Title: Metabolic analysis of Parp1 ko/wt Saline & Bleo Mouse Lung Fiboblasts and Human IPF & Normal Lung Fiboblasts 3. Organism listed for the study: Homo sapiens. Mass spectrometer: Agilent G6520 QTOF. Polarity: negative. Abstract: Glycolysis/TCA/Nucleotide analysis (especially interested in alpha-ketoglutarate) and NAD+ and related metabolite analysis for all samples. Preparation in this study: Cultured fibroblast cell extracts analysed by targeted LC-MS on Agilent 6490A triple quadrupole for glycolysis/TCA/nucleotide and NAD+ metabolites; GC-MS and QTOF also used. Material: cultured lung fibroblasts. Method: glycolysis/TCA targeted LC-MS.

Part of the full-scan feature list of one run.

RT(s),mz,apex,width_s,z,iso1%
1854,345.087,5.4e2,13,-,-
1855,1176.234,8.9e2,250,-,-
1855,174.990,7.6e2,13,-,-
1855,709.941,5.3e2,42,-,-
1855,757.982,4.6e2,7,-,-
1856,136.936,1.1e3,42,-,-
1856,299.004,7.1e2,22,-,-
1856,136.890,6.3e2,90,-,-
1856,249.976,5.3e2,24,-,-
1857,176.986,7.0e2,14,-,-
1857,423.088,6.2e2,17,-,-
1857,314.905,5.4e2,18,-,-
1857,279.229,5.2e2,14,-,-
1858,293.178,8.4e2,30,-,-
1858,271.154,6.3e2,6,-,-
1858,1080.013,4.7e2,33,-,-
1858,262.062,4.6e2,9,-,-
1859,174.957,9.8e2,8,-,-
1859,274.049,6.8e2,12,-,-
1859,287.910,5.1e2,40,-,-
1859,212.930,4.9e2,10,-,-
1859,968.993,4.7e2,7,-,-
1859,255.820,4.7e2,7,-,-
1860,357.927,7.3e2,8,-,-
1860,858.969,4.8e2,15,-,-
1860,757.972,4.6e2,25,-,-
1861,199.169,6.8e2,52,-,-
1861,130.086,6.7e2,19,-,-
1862,330.919,1.1e3,28,-,-
1862,263.054,8.9e2,17,-,-
1862,209.069,7.3e2,86,-,-
1862,286.102,5.2e2,25,-,-
1863,248.044,1.1e3,33,-,-
1863,150.935,6.1e2,14,-,-
1864,325.184,7.5e2,25,-,-
1864,969.007,6.0e2,11,-,-
1865,281.247,1.0e3,58,-,-
1865,209.065,7.2e2,7,-,-
1865,1006.981,5.5e2,43,-,-
1866,994.034,6.7e2,6,-,-
1867,271.085,6.8e2,14,-,-
1867,796.024,6.0e2,11,-,-
1868,174.988,7.0e2,9,-,-
1868,959.235,4.9e2,14,-,-
1870,209.933,8.0e2,23,-,-
1870,272.882,8.0e2,33,-,-
1870,116.072,6.3e2,10,-,-
1870,709.936,5.8e2,16,-,-
1871,388.819,4.8e2,22,-,-
1872,1036.064,5.1e2,20,-,-
1872,316.060,4.9e2,31,-,-
1873,336.898,1.1e3,111,-,-
1873,968.995,6.9e2,23,-,-
1873,808.138,5.1e2,11,-,-
1874,121.029,1.1e3,10,-,-
1874,269.242,7.1e2,25,-,-
1874,257.924,5.9e2,28,-,-
1875,941.002,1.0e3,75,-,-
1875,176.987,8.3e2,49,-,-
1875,884.005,6.8e2,115,-,-
1875,984.987,4.7e2,15,-,-
1876,271.087,5.9e2,15,-,-
1876,339.030,5.3e2,7,-,-
1876,152.937,5.0e2,20,-,-
1877,757.979,5.3e2,39,-,-
1877,989.002,5.2e2,8,-,-
1877,223.020,4.9e2,11,-,-
1877,449.097,4.7e2,21,-,-
1878,130.087,7.2e2,25,-,-
1878,417.075,6.6e2,19,-,-
1878,195.031,5.8e2,6,-,-
1879,330.918,1.2e3,48,1,27
1879,174.987,5.8e2,6,-,-
1879,274.054,5.5e2,48,-,-
1880,357.934,8.6e2,8,-,-
1880,209.935,7.2e2,10,-,-
1880,265.147,6.6e2,31,-,-
1880,1006.969,5.8e2,8,-,-
1880,299.001,5.6e2,13,-,-
1880,345.005,5.0e2,9,-,-
1881,150.932,6.7e2,14,-,-
1881,423.092,5.6e2,50,-,-
1882,293.177,8.8e2,4,-,-
1882,152.933,5.9e2,15,-,-
1883,234.921,6.8e2,10,-,-
1883,303.231,5.3e2,36,-,-
1884,173.956,8.4e2,16,-,-
1884,249.975,6.4e2,11,-,-
1884,709.939,5.1e2,9,-,-
1885,469.942,5.6e2,22,-,-
1885,1078.118,5.1e2,35,-,-
1885,449.099,4.7e2,7,-,-
1886,136.933,8.6e2,25,-,-
1886,314.905,6.0e2,8,-,-
1886,305.022,6.0e2,12,-,-
1887,177.042,6.6e2,20,-,-
1887,262.063,5.1e2,28,-,-
1888,116.971,1.2e3,46,-,-
1888,174.954,8.0e2,18,-,-
1888,234.919,5.7e2,10,-,-
1888,271.082,5.7e2,11,-,-
1888,174.992,7.5e2,11,-,-
1888,209.069,6.9e2,22,-,-
1888,325.018,6.7e2,9,-,-
1890,999.024,5.6e2,18,-,-
1890,183.004,5.1e2,31,-,-
1890,347.010,4.6e2,10,-,-
1891,449.099,5.6e2,5,-,-
1892,417.071,7.0e2,53,-,-
1892,994.028,7.0e2,62,-,-
1892,223.023,6.0e2,9,-,-
1892,274.048,5.9e2,11,-,-
1892,150.935,5.8e2,13,-,-
1892,725.518,4.8e2,7,-,-
1893,263.055,1.0e3,48,-,-
1893,293.177,7.6e2,14,-,-
1893,152.936,5.1e2,20,-,-
1893,1005.007,4.7e2,55,-,-
1894,305.018,7.3e2,13,-,-
1894,796.019,6.7e2,42,-,-
1894,276.928,5.2e2,19,-,-
1895,1036.064,5.6e2,110,-,-
1896,603.955,7.8e2,22,-,-
1896,298.997,7.5e2,6,-,-
1896,969.001,6.4e2,45,-,-
1896,715.971,6.4e2,99,-,-
1896,113.020,5.1e2,7,-,-
1897,999.009,6.8e2,17,-,-
1897,223.018,6.2e2,11,-,-
1898,209.072,6.6e2,5,-,-
1899,311.171,5.8e2,10,-,-
1899,1036.057,5.1e2,11,-,-
1900,325.015,6.6e2,19,-,-
1901,177.039,9.8e2,8,-,-
1901,150.931,4.8e2,7,-,-
1902,271.088,6.3e2,9,-,-
1902,982.655,6.1e2,7,-,-
1903,357.929,6.3e2,32,-,-
1903,332.915,6.3e2,34,-,-
1903,608.102,6.2e2,39,-,-
1904,449.098,5.2e2,10,-,-
1905,828.986,5.9e2,124,-,-
1905,417.076,5.7e2,9,-,-
1906,305.022,6.9e2,10,-,-
1906,274.050,6.8e2,13,-,-
1906,233.926,4.7e2,6,-,-
1907,171.101,1.0e3,43,-,-
1907,314.905,6.3e2,32,-,-
1907,271.156,6.0e2,48,-,-
1907,113.020,5.8e2,11,-,-
1908,311.167,6.9e2,22,-,-
1912,417.069,7.4e2,22,-,-
1913,311.165,7.0e2,10,-,-
1913,152.935,6.7e2,14,-,-
1913,174.987,6.5e2,10,-,-
1913,183.005,4.7e2,32,-,-
1913,234.001,4.6e2,7,-,-
1914,209.933,6.9e2,28,-,-
1914,1006.979,5.4e2,40,-,-
1914,347.011,4.6e2,17,-,-
1915,248.043,1.0e3,6,-,-
1915,209.067,7.1e2,24,-,-
1915,298.999,6.3e2,6,-,-
1915,276.930,6.1e2,9,-,-
1916,603.957,7.9e2,65,-,-
1916,989.017,5.6e2,20,-,-
1917,340.996,4.8e2,13,-,-
1919,325.018,7.2e2,17,-,-
1920,121.029,1.1e3,15,-,-
1920,176.989,7.4e2,15,-,-
1920,257.925,6.3e2,22,-,-
1922,299.004,7.0e2,6,-,-
1922,325.183,5.3e2,25,-,-
1923,271.160,6.4e2,11,-,-
1925,263.055,9.0e2,6,-,-
1925,142.019,7.1e2,9,-,-
1925,311.167,7.0e2,40,-,-
1925,897.017,6.2e2,138,-,-
1925,196.903,4.8e2,8,-,-
1926,209.064,6.3e2,10,-,-
1926,272.884,5.7e2,14,-,-
1927,796.020,6.3e2,36,-,-
1927,174.952,5.9e2,6,-,-
1927,225.077,5.0e2,28,-,-
1927,481.963,5.0e2,30,-,-
1927,192.958,4.6e2,14,-,-
1928,152.931,7.0e2,8,-,-
1928,249.974,6.3e2,42,-,-
1928,223.019,5.7e2,16,-,-
1929,173.957,8.5e2,44,-,-
1929,417.074,8.4e2,16,-,-
1929,150.934,6.3e2,28,-,-
1929,257.921,5.1e2,18,-,-
1930,305.018,8.8e2,10,-,-
1930,709.941,5.4e2,43,-,-
1930,234.001,4.6e2,10,-,-
1931,269.244,6.9e2,14,-,-
1931,1045.999,6.8e2,16,-,-
1932,336.897,9.3e2,59,-,-
1932,177.042,6.6e2,13,-,-
